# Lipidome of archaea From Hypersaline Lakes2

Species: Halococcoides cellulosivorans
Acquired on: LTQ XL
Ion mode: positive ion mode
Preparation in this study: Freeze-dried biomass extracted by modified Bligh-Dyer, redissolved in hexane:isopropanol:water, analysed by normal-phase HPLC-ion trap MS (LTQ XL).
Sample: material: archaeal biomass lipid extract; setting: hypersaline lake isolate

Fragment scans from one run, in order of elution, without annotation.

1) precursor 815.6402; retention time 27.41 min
strong (>30%): 177.2165 221.2304 265.2845 309.3759 313.3452 353.4080 357.3081 397.3647 591.5436 592.4831 727.4349 771.4120 795.5424 796.6376
medium (5-30%): 223.2815 441.4276 485.5008 503.5043 595.3707 639.6076 772.5201 797.5162

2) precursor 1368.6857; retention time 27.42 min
strong (>30%): 1090.2583 1190.2637 1350.7372 1366.1552
medium (5-30%): 431.2462 533.2908 721.7830 861.9525 885.9773 954.2456 1009.0595 1016.3765 1091.1259 1230.8276 1254.3547 1272.2527 1300.3453 1322.2933 1332.5715 1343.2568 1348.0939 1352.1217

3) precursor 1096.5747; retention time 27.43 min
strong (>30%): 917.8896 1007.8418
medium (5-30%): 817.8286 818.9530 819.8854 821.9268 917.1924 929.8420 944.0034 958.6454 979.9272 980.9236 989.9418 1025.8542 1043.8351 1061.8284 1079.8445 1093.8140 1094.7247
weak (<5%): 329.3986 545.7433 957.8519

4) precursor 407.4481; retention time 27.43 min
strong (>30%): 360.3707
medium (5-30%): 361.4198
weak (<5%): 391.4142

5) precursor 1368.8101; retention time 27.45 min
strong (>30%): 1090.0973 1190.0856
medium (5-30%): 585.4470 613.7545 790.2187 805.6605 815.9273 817.9778 830.0451 928.0266 942.1282 1091.0917 1093.8721 1108.1802 1252.3843 1262.0146 1298.0662 1336.8629 1342.5099 1354.3385 1366.1683 1367.0555

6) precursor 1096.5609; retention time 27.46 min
strong (>30%): 917.9183 1025.7585 1079.7612
medium (5-30%): 261.1589 509.5468 613.7759 653.7101 657.6144 721.5918 817.7712 818.8334 819.9561 957.7783 958.6998 980.0179 980.9856 989.9516 1007.9133 1027.6968 1043.8418 1078.9910 1094.1010

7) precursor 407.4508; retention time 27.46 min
strong (>30%): 360.4373
medium (5-30%): 361.4052

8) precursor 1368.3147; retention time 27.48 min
strong (>30%): 1090.1697 1344.4142 1365.6990
medium (5-30%): 297.2481 613.6558 676.0109 747.5528 923.8614 928.0912 1046.2405 1091.0178 1150.8435 1233.0846 1272.8643 1309.2878 1316.5746 1317.2299 1331.0366 1333.5118 1343.5272 1347.7697 1366.4572

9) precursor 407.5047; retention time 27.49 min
strong (>30%): 360.3406
medium (5-30%): 361.3835
weak (<5%): 391.4076

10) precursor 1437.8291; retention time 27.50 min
strong (>30%): 1158.1621 1159.1862 1258.1753
medium (5-30%): 451.4988 465.7787 503.6879 721.5544 749.8445 817.9192 829.7074 858.0210 901.9658 954.0060 1134.0039 1160.2538 1162.0153 1176.0260 1321.1200 1348.1370 1383.9014 1415.9232 1420.0336

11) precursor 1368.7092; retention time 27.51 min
strong (>30%): 1090.1064 1091.0117 1190.2144
medium (5-30%): 532.9388 585.6341 599.6906 625.5572 653.7277 723.8054 886.1619 1008.1140 1092.2930 1185.1123 1189.1915 1227.1382 1252.2551 1263.4771 1298.2383 1331.7845 1352.0514 1366.0771 1366.9869

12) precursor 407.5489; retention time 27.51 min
strong (>30%): 361.4265
medium (5-30%): 362.4297
weak (<5%): 389.3171

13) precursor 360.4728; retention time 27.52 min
strong (>30%): 293.4133
medium (5-30%): 313.8559 342.9814

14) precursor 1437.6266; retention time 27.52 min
strong (>30%): 1158.1665 1159.2041 1258.1173
medium (5-30%): 425.4993 543.7690 627.3898 693.7391 761.6843 818.7422 832.0992 886.0977 954.0586 955.3340 995.9567 1160.2286 1321.4032 1330.1573 1348.2384 1365.6582 1366.3198 1420.3632 1435.2399

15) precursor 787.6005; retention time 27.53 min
strong (>30%): 177.0785 221.2038 265.1955 285.2529 309.2961 329.2543 353.3294 591.3894 699.5300 743.5307
medium (5-30%): 267.3302 397.3413 441.3636 479.4750 485.3263 503.3640 549.2596 592.5075 655.5469 681.5201 744.5931 769.4559

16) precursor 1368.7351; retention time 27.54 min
strong (>30%): 1090.1067 1091.1095 1189.9767
medium (5-30%): 449.6859 527.7232 587.7947 597.6185 679.8147 695.8737 761.8140 885.7922 980.2471 995.8176 1230.9835 1348.0238 1349.2928 1352.2545 1366.0491 1367.0951
weak (<5%): 531.7977 779.5891 861.9554

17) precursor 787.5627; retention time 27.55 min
strong (>30%): 177.1991 221.2304 265.2562 285.3378 309.1962 329.2482 353.3576 397.3766 441.3123 529.3633 591.4071 699.5300 743.6415
medium (5-30%): 267.3341 330.3232 485.3224 523.5289 592.4156 655.6532 681.5084 700.7047 744.6335

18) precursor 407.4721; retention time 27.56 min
strong (>30%): 360.4118
weak (<5%): 362.4455 405.9510

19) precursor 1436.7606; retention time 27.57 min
strong (>30%): 1158.1895 1159.1614
medium (5-30%): 575.5725 599.8612 613.8619 667.8413 776.0441 873.9707 1022.1163 1036.6896 1048.2605 1066.0964 1157.5404 1256.3562 1258.2202 1320.2756 1321.1931 1348.3351 1417.1495 1418.2057 1420.5294 1434.2281

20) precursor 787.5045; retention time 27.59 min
strong (>30%): 177.1655 221.1176 265.1768 285.3449 309.3041 329.2958 353.2145 397.3834 591.3569 699.4035 743.5688
medium (5-30%): 441.2751 485.3864 523.4969 529.4141 592.4019 593.3958 611.5151 655.5657 700.5634 744.5870 769.3975

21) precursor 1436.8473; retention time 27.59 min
strong (>30%): 1158.1187 1159.1680 1258.0873
medium (5-30%): 339.3682 435.7418 571.7021 575.5397 585.8020 591.6133 625.6365 872.0380 1007.9128 1076.9797 1160.1943 1320.2428 1321.1879 1330.3403 1366.2401 1414.6141 1418.9803 1420.1884 1434.2532

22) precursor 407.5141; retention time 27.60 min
strong (>30%): 360.3794
medium (5-30%): 361.3627

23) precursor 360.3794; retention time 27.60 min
strong (>30%): 294.1546 317.1453 343.1057 344.2818
medium (5-30%): 264.9838 319.0958

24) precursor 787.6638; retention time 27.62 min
strong (>30%): 177.1410 221.2168 265.2022 285.2911 309.2131 329.2512 353.2385 397.2499 441.3900 591.3823 699.6031 743.5687
medium (5-30%): 485.4377 503.3972 529.4227 549.0945 567.5696 573.4396 592.3963 655.5336 681.4302 744.6612

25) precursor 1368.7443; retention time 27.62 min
strong (>30%): 1090.1549 1091.1826
medium (5-30%): 761.8010 829.7580 953.9034 1008.1130 1190.0769 1342.5052 1366.1542 1367.1547
weak (<5%): 489.4783 677.6556 693.9598 749.6960 789.9549 807.0674 940.2236 980.1123 1198.5254 1253.1370 1298.6686 1318.6255

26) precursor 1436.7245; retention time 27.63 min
strong (>30%): 1158.2422 1159.3540
medium (5-30%): 365.9956 517.7490 575.5089 577.7777 591.5844 723.8366 815.9674 849.6007 965.9095 969.3806 1007.9236 1048.0979 1258.1887 1273.6804 1296.9640 1321.1577 1330.6464 1366.8666 1405.7471 1434.2059

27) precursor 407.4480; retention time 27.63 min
strong (>30%): 360.3423
medium (5-30%): 361.3956
weak (<5%): 362.4108

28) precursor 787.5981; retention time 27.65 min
strong (>30%): 177.1120 221.2491 265.2235 285.2810 309.2570 329.3180 353.3026 397.3549 441.2748 485.3934 591.5070 699.5103 743.5539
medium (5-30%): 223.2325 373.1462 523.4355 529.3749 567.5790 592.6339 655.7243 681.5956 744.6810

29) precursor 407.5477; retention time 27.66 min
strong (>30%): 360.3615
medium (5-30%): 361.3785

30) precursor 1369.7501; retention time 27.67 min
strong (>30%): 1090.1174 1091.1420 1190.0911
medium (5-30%): 885.9855 929.6934 1066.1117 1092.2067 1108.0940 1253.5060 1262.2971 1352.2216 1367.3243
weak (<5%): 545.8759 629.1402 655.7826 693.6548 725.7247 793.7166 857.9780 874.1198 1191.0879 1298.0347
